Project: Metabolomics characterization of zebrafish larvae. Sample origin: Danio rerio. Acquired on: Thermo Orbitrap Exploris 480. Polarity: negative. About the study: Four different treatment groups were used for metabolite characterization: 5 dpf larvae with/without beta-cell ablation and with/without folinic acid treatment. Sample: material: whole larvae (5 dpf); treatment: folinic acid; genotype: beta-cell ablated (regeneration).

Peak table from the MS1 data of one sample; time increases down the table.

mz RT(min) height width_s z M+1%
83.025 8.44 2.1e5 12 - -
75.009 8.44 1.2e5 19 - -
244.167 8.45 8.5e4 7 - -
120.032 8.49 1.8e5 10 - -
89.024 8.50 1.4e5 17 - -
78.959 8.50 1.3e5 8 - -
121.030 8.51 2.3e5 9 - -
178.973 8.51 1.5e5 59 - -
101.024 8.51 1.3e5 5 - -
106.041 8.51 9.8e4 3 - -
274.152 8.51 9.5e4 5 - -
119.035 8.56 3.7e5 26 - -
112.986 8.58 2.1e5 68 - -
120.032 8.58 1.9e5 5 - -
99.006 8.58 8.5e4 49 - -
680.290 8.61 1.5e5 6 - -
246.146 8.61 1.3e5 7 1 11
101.024 8.61 1.2e5 17 - -
679.788 8.61 7.8e4 7 1 18
124.002 8.67 3.8e5 19 1 4
112.986 8.67 2.1e5 7 - -
83.025 8.67 1.8e5 9 - -
764.326 8.67 1.7e5 7 1 10
763.323 8.67 6.6e4 4 2 150
794.337 8.67 6.5e4 5 - -
166.984 8.68 9.5e4 47 - -
109.986 8.68 6.1e4 57 - -
78.959 8.69 1.2e5 7 - -
98.025 8.70 9.1e4 18 - -
847.861 8.70 6.0e4 7 - -
116.929 8.75 1.6e5 56 - -
848.362 8.77 6.0e4 7 - -
83.025 8.80 1.8e5 3 - -
85.004 8.84 5.1e5 19 - -
127.001 8.85 4.3e5 53 1 4
172.958 8.85 4.2e5 45 - -
83.025 8.85 3.1e5 6 - -
121.030 8.85 2.8e5 18 - -
112.986 8.85 2.1e5 13 - -
98.025 8.85 1.7e5 7 - -
89.024 8.85 1.4e5 44 - -
106.041 8.85 1.3e5 9 - -
78.959 8.85 1.2e5 12 - -
115.040 8.85 1.0e5 66 - -
94.981 8.85 1.0e5 24 - -
109.041 8.85 9.7e4 8 - -
232.979 8.85 8.8e4 45 - -
223.020 8.85 7.6e4 43 - -
86.025 8.85 6.2e4 7 - -
116.929 8.90 1.9e5 10 - -
142.020 8.90 6.7e4 56 - -
85.004 8.91 4.5e5 6 - -
83.025 8.93 1.6e5 3 - -
103.015 8.93 1.1e5 29 - -
120.032 8.94 2.1e5 6 1 4
75.009 8.94 1.8e5 11 - -
202.089 8.94 6.1e4 59 - -
236.953 8.95 6.8e4 13 - -
194.906 8.96 4.1e5 28 - -
116.929 8.96 1.6e5 4 - -
87.009 8.96 7.6e4 13 - -
195.906 8.96 6.3e4 28 - -
196.994 8.97 8.8e4 47 - -
232.925 8.97 7.4e4 44 - -
85.004 9.01 4.7e5 4 - -
124.002 9.01 3.2e5 8 - -
112.986 9.01 2.2e5 3 - -
88.004 9.01 1.1e5 46 - -
216.135 9.01 1.0e5 4 - -
244.142 9.01 6.6e4 5 - -
120.032 9.04 2.8e5 10 - -
134.047 9.04 8.6e4 5 - -
221.031 9.05 6.2e4 2 - -
252.039 9.06 8.3e4 5 - -
202.091 9.09 7.4e4 52 - -
161.022 9.09 7.3e4 4 - -
522.866 9.11 1.3e5 12 - -
439.907 9.11 1.0e5 4 - -
604.830 9.11 6.3e4 4 - -
156.981 9.12 5.1e5 3 - -
422.891 9.12 5.1e5 14 - -
83.025 9.12 2.5e5 5 - -
814.799 9.12 8.7e4 8 - -
421.889 9.12 6.5e4 5 - -
97.978 9.12 6.3e4 5 - -
147.959 9.13 1.9e5 164 - -
506.852 9.13 6.9e4 11 - -
521.865 9.13 6.8e4 9 - -
75.009 9.14 1.7e5 6 - -
93.021 9.14 1.5e5 9 - -
157.004 9.14 1.4e5 15 - -
352.916 9.14 1.1e5 3 - -
130.958 9.14 7.2e4 19 - -
532.925 9.15 2.3e5 12 - -
98.025 9.15 1.9e5 5 - -
342.926 9.15 9.5e4 14 - -
531.884 9.17 7.0e5 7 1 15
454.918 9.17 6.8e5 5 1 14
842.829 9.17 6.0e5 7 1 23
730.838 9.17 5.9e5 9 1 25
119.035 9.17 4.9e5 25 - -
552.896 9.17 4.9e5 5 - -
237.953 9.17 4.8e5 10 - -
434.948 9.17 4.7e5 12 1 10
321.914 9.17 4.7e5 9 - -
356.940 9.17 4.0e5 9 - -
506.888 9.17 3.8e5 9 - -
828.814 9.17 3.3e5 6 1 25
650.875 9.17 2.9e5 6 - -
618.844 9.17 2.3e5 12 - -
452.902 9.17 2.1e5 14 - -
784.788 9.17 1.8e5 10 1 42
440.902 9.17 1.7e5 7 - -
846.826 9.17 1.7e5 7 - -
538.880 9.17 1.4e5 6 - -
312.933 9.17 1.3e5 19 - -
636.858 9.17 1.2e5 8 - -
729.836 9.17 1.2e5 9 - -
770.772 9.17 1.1e5 10 - -
318.914 9.17 1.1e5 5 - -
876.302 9.17 9.4e4 5 - -
212.957 9.17 8.7e4 4 - -
396.894 9.17 7.2e4 11 - -
88.237 9.17 7.2e4 10 - -
629.860 9.18 3.5e5 7 - -
520.868 9.18 3.4e5 14 - -
435.905 9.18 3.4e5 7 - -
339.924 9.18 2.8e5 9 - -
727.838 9.18 2.6e5 4 - -
419.891 9.18 2.4e5 10 - -
825.816 9.18 2.1e5 5 - -
410.909 9.18 2.0e5 8 - -
517.868 9.18 2.0e5 7 - -
631.859 9.18 1.8e5 6 - -
827.813 9.18 1.5e5 5 - -
882.766 9.18 1.5e5 4 1 38
71.876 9.18 1.3e5 6 - -
630.902 9.18 1.3e5 12 - -
615.845 9.18 1.2e5 7 - -
428.857 9.18 1.1e5 13 - -
239.951 9.18 1.0e5 8 - -
718.821 9.18 9.9e4 3 - -
734.835 9.18 9.3e4 7 - -
323.912 9.18 8.6e4 12 - -
713.822 9.18 7.9e4 3 - -
202.091 9.18 7.7e4 16 - -
526.833 9.18 7.4e4 15 - -
166.987 9.18 7.1e4 7 - -
97.978 9.18 6.7e4 11 - -
125.960 9.20 5.4e5 15 - -
122.960 9.20 3.2e5 8 - -
241.948 9.20 8.7e4 13 - -
325.908 9.20 8.5e4 11 - -
145.969 9.20 8.1e4 11 - -
438.886 9.20 6.6e4 3 - -
85.004 9.21 4.6e5 20 - -
732.835 9.21 3.4e5 7 - -
535.884 9.21 3.2e5 9 - -
686.811 9.21 2.6e5 13 1 18
242.950 9.21 2.2e5 13 - -
716.821 9.21 1.5e5 11 - -
588.834 9.21 1.5e5 9 - -
352.974 9.21 1.5e5 7 - -
434.910 9.21 1.3e5 11 - -
604.865 9.21 1.1e5 5 - -
620.843 9.21 1.0e5 11 - -
728.879 9.21 9.1e4 11 - -
518.909 9.21 8.6e4 22 - -
339.934 9.22 3.2e5 15 - -
394.896 9.22 1.9e5 20 - -
226.937 9.22 1.5e5 16 - -
424.889 9.22 1.5e5 14 - -
492.873 9.22 1.2e5 14 - -
672.795 9.22 1.0e5 18 - -
146.035 9.22 8.1e4 11 - -
118.016 9.22 6.9e4 12 - -
409.914 9.22 6.3e4 9 - -
324.914 9.23 6.1e5 16 - -
129.955 9.23 2.6e5 11 - -
93.009 9.23 2.2e5 6 - -
326.912 9.23 1.7e5 7 - -
103.015 9.23 1.6e5 28 - -
310.898 9.23 9.1e4 13 - -
121.030 9.24 2.8e5 41 - -
126.955 9.24 8.8e4 16 - -
354.928 9.24 6.1e4 14 - -
157.007 9.25 6.4e4 6 - -
408.911 9.29 5.7e5 16 - -
310.934 9.29 5.4e5 19 - -
156.983 9.29 5.0e5 11 - -
508.886 9.29 1.2e5 3 - -
674.794 9.29 7.6e4 12 - -
606.863 9.29 6.6e4 14 - -
396.971 9.29 6.4e4 7 - -
552.874 9.29 5.9e4 5 - -
391.896 9.30 6.6e4 4 1 31
144.973 9.32 4.7e5 5 - -
202.066 9.32 5.9e4 11 - -
114.980 9.33 1.5e5 5 - -
158.970 9.33 1.2e5 10 - -
